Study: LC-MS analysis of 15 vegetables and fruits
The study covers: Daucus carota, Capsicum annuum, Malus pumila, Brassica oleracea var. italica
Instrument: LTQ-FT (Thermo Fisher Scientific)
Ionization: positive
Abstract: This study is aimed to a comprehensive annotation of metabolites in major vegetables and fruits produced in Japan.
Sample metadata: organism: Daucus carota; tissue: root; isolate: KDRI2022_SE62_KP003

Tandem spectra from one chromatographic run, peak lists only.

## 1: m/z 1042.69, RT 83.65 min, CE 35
mzs: [444.39, 502.32, 503.39, 504.39, 505.41, 520.32, 521.31, 522.33, 523.40, 534.29, 535.47, 536.42, 537.44, 623.09, 624.20, 625.25, 626.27, 982.47, 983.52, 1024.08]
intensities: [1, 19, 38, 28, 7, 55, 100, 81, 26, 3, 8, 6, 1, 3, 8, 9, 4, 4, 2, 1]

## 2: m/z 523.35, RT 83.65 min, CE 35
mzs: [183.96, 185.03, 185.97, 187.03, 502.70, 503.45, 504.40, 505.37]
intensities: [20, 14, 13, 3, 1, 11, 25, 100]

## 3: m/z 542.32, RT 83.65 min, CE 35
mzs: [483.28]
intensities: [100]

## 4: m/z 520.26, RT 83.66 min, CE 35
mzs: [184.02, 502.36]
intensities: [32, 100]

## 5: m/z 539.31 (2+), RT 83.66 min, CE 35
mzs: [240.13, 282.20, 332.77, 337.32, 338.30, 371.41, 443.40, 455.15, 461.49, 479.02, 499.36, 500.82, 502.38, 503.48, 509.92, 522.57, 530.47, 558.35, 559.36, 638.20, 682.18, 885.36, 915.27, 916.45, 973.81, 974.42, 975.58, 992.68]
intensities: [5, 3, 1, 4, 2, 2, 2, 2, 1, 2, 6, 9, 58, 9, 100, 1, 3, 33, 9, 1, 4, 4, 3, 3, 5, 49, 22, 3]

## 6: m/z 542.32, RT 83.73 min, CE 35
mzs: [483.27, 511.96]
intensities: [100, 1]

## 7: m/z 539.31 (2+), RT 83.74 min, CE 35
mzs: [240.18, 264.23, 337.41, 362.38, 371.25, 455.34, 499.14, 500.70, 501.63, 502.37, 503.42, 510.00, 530.62, 558.25, 559.36, 579.38, 682.37, 838.51, 885.42, 897.69, 915.35, 916.51, 974.36, 975.55]
intensities: [5, 1, 4, 2, 2, 2, 5, 12, 5, 43, 11, 100, 2, 22, 5, 1, 4, 1, 2, 1, 7, 3, 56, 18]

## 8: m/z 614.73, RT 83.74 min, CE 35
mzs: [248.11, 265.07, 277.09, 307.02, 322.16, 325.02, 329.07, 353.06, 366.31, 370.11, 376.05, 406.90, 456.15, 466.26, 468.19, 478.98, 502.44, 512.00, 513.36, 540.64, 554.59, 555.26, 559.32, 569.24, 571.15, 572.46, 573.39, 596.54]
intensities: [17, 8, 9, 100, 8, 11, 7, 82, 11, 22, 7, 6, 10, 6, 39, 9, 5, 8, 50, 6, 9, 10, 44, 81, 7, 10, 6, 17]

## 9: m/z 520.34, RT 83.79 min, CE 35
mzs: [184.05, 502.37]
intensities: [32, 100]

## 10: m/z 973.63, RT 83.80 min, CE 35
mzs: [453.10, 522.22, 931.92]
intensities: [100, 24, 55]

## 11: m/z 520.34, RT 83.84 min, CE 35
mzs: [183.98, 502.35]
intensities: [32, 100]

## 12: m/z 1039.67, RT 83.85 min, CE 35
mzs: [502.44, 520.41, 534.32, 623.38, 980.53]
intensities: [36, 100, 7, 8, 2]
